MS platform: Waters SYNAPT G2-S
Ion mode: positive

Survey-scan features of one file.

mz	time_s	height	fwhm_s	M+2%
693.469	741	3.6e3	38	-
575.503	741	3.6e3	73	-
768.577	741	3.4e3	80	-
845.571	741	3.1e3	21	-
808.541	741	2.9e3	33	-
742.641	741	2.6e3	37	-
843.587	741	2.4e3	21	-
806.640	741	2.4e3	24	-
626.513	741	2.2e3	26	-
714.545	745	4.3e3	42	-
798.598	745	4.1e3	109	-
726.585	745	4.0e3	38	-
719.566	745	3.6e3	29	-
782.626	745	3.2e3	38	-
785.525	745	3.0e3	29	-
743.629	745	2.7e3	47	-
717.488	750	5.4e3	85	-
726.631	750	5.3e3	29	-
279.094	750	4.7e3	84	-
750.507	750	4.6e3	29	-
714.487	750	3.9e3	101	-
797.521	750	3.8e3	33	-
764.527	750	3.8e3	113	-
819.566	750	3.5e3	54	-
706.472	750	3.5e3	42	-
717.584	750	3.2e3	45	-
791.516	750	3.0e3	88	-
736.585	750	3.0e3	38	-
820.622	750	2.8e3	50	-
732.591	750	2.4e3	29	-
690.617	750	2.2e3	59	-
748.613	753	5.2e3	63	-
759.537	753	4.7e3	75	-
766.522	753	4.5e3	80	-
754.586	753	4.5e3	106	-
752.523	753	4.5e3	125	-
761.515	753	4.4e3	85	-
838.631	753	4.3e3	63	-
734.495	753	4.3e3	26	-
720.589	753	4.0e3	114	-
675.569	753	3.4e3	55	-
179.064	753	3.4e3	157	-
753.593	753	3.3e3	59	-
780.601	753	3.3e3	92	-
765.400	753	3.0e3	25	-
736.619	753	2.8e3	59	-
696.557	753	2.8e3	34	-
125.083	753	2.6e3	80	-
812.560	753	2.1e3	38	-
767.528	758	4.9e3	33	-
741.619	758	4.8e3	88	-
748.625	758	4.5e3	38	-
756.618	758	4.2e3	38	-
791.549	758	4.2e3	85	-
748.513	758	4.1e3	66	-
796.622	758	3.7e3	38	-
716.486	758	3.6e3	76	-
759.628	758	3.5e3	34	-
721.577	758	3.4e3	42	-
729.575	758	3.3e3	59	-
723.608	758	3.2e3	68	-
797.547	758	3.0e3	73	-
816.646	758	2.8e3	26	-
765.624	758	2.5e3	21	-
770.602	762	5.0e3	92	-
746.605	762	4.8e3	122	-
736.561	762	4.6e3	38	-
740.498	762	4.2e3	55	-
699.478	762	4.2e3	63	-
663.569	762	3.9e3	25	-
802.548	762	3.6e3	54	-
742.496	762	3.2e3	37	-
831.567	762	3.2e3	80	-
778.519	762	3.1e3	66	-
711.533	762	2.9e3	30	-
712.549	762	2.7e3	17	-
720.619	762	2.7e3	34	-
738.508	762	2.6e3	37	-
817.556	767	5.3e3	50	-
727.560	767	4.7e3	111	-
816.553	767	4.7e3	75	-
721.624	767	4.5e3	45	-
736.507	767	4.2e3	47	-
754.524	767	4.0e3	33	-
721.482	767	3.9e3	64	-
720.629	767	3.9e3	30	-
681.470	767	3.9e3	38	-
810.551	767	3.6e3	42	-
295.227	767	3.6e3	21	-
771.575	767	3.4e3	75	-
778.532	767	3.1e3	54	-
772.636	767	3.0e3	30	-
822.640	767	2.7e3	38	-
839.633	771	5.1e3	59	-
786.652	771	3.7e3	42	-
731.596	771	3.1e3	30	-
768.532	774	3.2e3	33	-
649.554	774	2.6e3	25	-
581.456	779	4.5e3	59	-
705.583	779	4.2e3	106	-
703.580	779	4.1e3	33	-
761.634	779	3.4e3	63	-
824.665	779	3.3e3	25	-
773.626	779	3.3e3	25	-
814.638	779	3.1e3	47	-
754.631	779	2.8e3	21	-
842.573	779	2.8e3	63	-
632.632	779	2.5e3	17	-
818.703	783	5.2e3	42	-
777.544	783	4.1e3	59	-
819.558	783	3.9e3	37	-
699.576	783	3.1e3	17	-
726.597	783	2.7e3	30	-
759.578	788	4.2e3	30	-
740.614	788	4.1e3	21	-
693.581	788	4.1e3	25	-
742.505	788	4.0e3	30	-
738.635	788	3.9e3	38	-
823.650	788	3.6e3	59	-
815.645	788	2.8e3	30	-
815.542	791	5.3e3	66	-
663.532	791	4.1e3	54	-
677.586	791	3.9e3	33	-
758.508	791	3.8e3	63	-
772.620	791	3.6e3	113	-
760.634	791	2.4e3	38	-
844.735	791	2.2e3	26	-
743.538	796	4.6e3	38	-
753.517	796	4.5e3	114	-
719.500	796	4.3e3	30	-
743.506	796	3.6e3	25	-
788.523	796	3.5e3	26	-
799.660	796	3.3e3	56	-
229.142	800	4.5e3	97	-
734.643	800	4.4e3	35	-
194.118	800	3.9e3	21	-
805.551	800	3.4e3	59	-
721.557	800	3.0e3	21	-
755.624	800	2.9e3	33	-
812.667	804	5.2e3	35	-
813.554	804	4.7e3	64	-
761.527	804	4.6e3	33	-
777.567	804	4.4e3	30	-
768.547	804	4.4e3	30	-
726.588	804	3.0e3	17	-
109.970	813	4.7e3	20	-
115.980	813	3.5e3	24	-
755.370	813	3.0e3	12	-
133.064	813	2.6e3	17	-
184.886	813	2.5e3	20	-
254.893	813	2.3e3	17	-
139.964	813	2.0e3	29	-
213.889	818	4.8e3	24	-
111.969	818	4.7e3	37	-
138.972	818	1.9e3	17	-
132.004	818	1.5e3	17	-
208.912	818	1.2e3	25	-
106.005	818	1.2e3	25	-
354.963	818	1.1e3	17	-
239.890	818	1.0e3	25	-
149.954	818	8.8e2	13	-
218.868	818	8.5e2	33	-
293.967	821	4.3e3	20	-
309.939	821	3.0e3	25	-
350.966	821	2.6e3	20	-
352.967	821	2.2e3	24	-
197.917	821	1.5e3	17	-
243.970	821	1.1e3	15	-
147.031	821	9.1e2	28	-
334.995	821	8.2e2	25	-
159.970	821	8.1e2	33	-
209.981	821	7.9e2	37	-
260.890	821	7.4e2	29	-
122.020	821	7.3e2	52	-
259.871	821	7.1e2	17	-
273.857	821	6.8e2	32	-
160.965	821	6.8e2	37	-
302.971	821	6.4e2	15	-
311.977	821	4.4e2	28	-
145.036	826	1.8e3	37	-
154.991	826	1.8e3	29	-
173.079	826	1.4e3	45	-
130.008	826	1.2e3	44	-
207.986	826	1.1e3	56	-
174.128	826	7.9e2	28	-
291.867	826	6.5e2	52	-
270.918	826	5.4e2	33	-
228.415	826	5.3e2	24	-
102.013	829	4.3e3	48	-
152.963	829	1.0e3	32	-
189.936	829	8.9e2	40	-
290.074	829	4.3e2	20	-
193.907	829	3.4e2	52	-
284.894	829	3.3e2	40	-
138.990	833	7.6e2	53	-
121.958	833	7.2e2	24	-
173.933	833	4.6e2	28	-
158.003	838	6.6e2	48	-
165.912	838	5.8e2	36	-
261.856	838	5.6e2	48	-
271.873	838	3.1e2	25	-
280.983	838	3.0e2	25	-
266.883	838	2.7e2	36	-
181.986	841	2.7e3	65	-
259.854	841	1.2e3	35	-
220.936	841	7.2e2	28	-
189.927	841	4.7e2	25	-
186.925	841	4.2e2	36	-
307.865	841	2.7e2	40	-
206.938	841	2.5e2	25	-
177.958	846	8.2e2	80	-
117.935	846	8.2e2	45	-
140.996	846	7.7e2	28	-
142.990	846	5.6e2	56	-
234.934	846	4.7e2	35	-
302.854	846	2.3e2	40	-
394.786	846	2.0e2	20	-
195.931	849	1.6e3	36	-
339.832	849	5.7e2	16	-
112.980	849	4.1e2	52	-
245.878	849	3.3e2	20	-
180.068	849	3.1e2	36	-
253.856	854	8.1e2	40	-
336.829	854	7.5e2	23	-
197.910	854	3.9e2	32	-
211.928	854	3.6e2	28	-
221.164	854	2.8e2	53	-
295.838	858	6.2e2	68	-
152.981	858	5.9e2	40	-
262.861	858	4.8e2	45	-
331.831	858	3.7e2	23	-
204.857	858	2.5e2	32	-
247.890	861	7.2e2	28	-
196.002	861	6.9e2	68	-
254.897	861	3.6e2	33	-
275.890	861	3.5e2	23	-
272.872	861	2.0e2	40	-
337.820	866	4.9e2	20	-
325.861	866	3.5e2	36	-
158.119	866	2.9e2	52	-
198.930	866	2.3e2	15	-
114.971	874	1.3e3	56	-
263.898	874	5.1e2	33	-
395.792	874	3.0e2	48	-
247.894	877	6.6e2	44	-
206.942	882	2.9e2	32	-
412.800	882	2.2e2	28	-
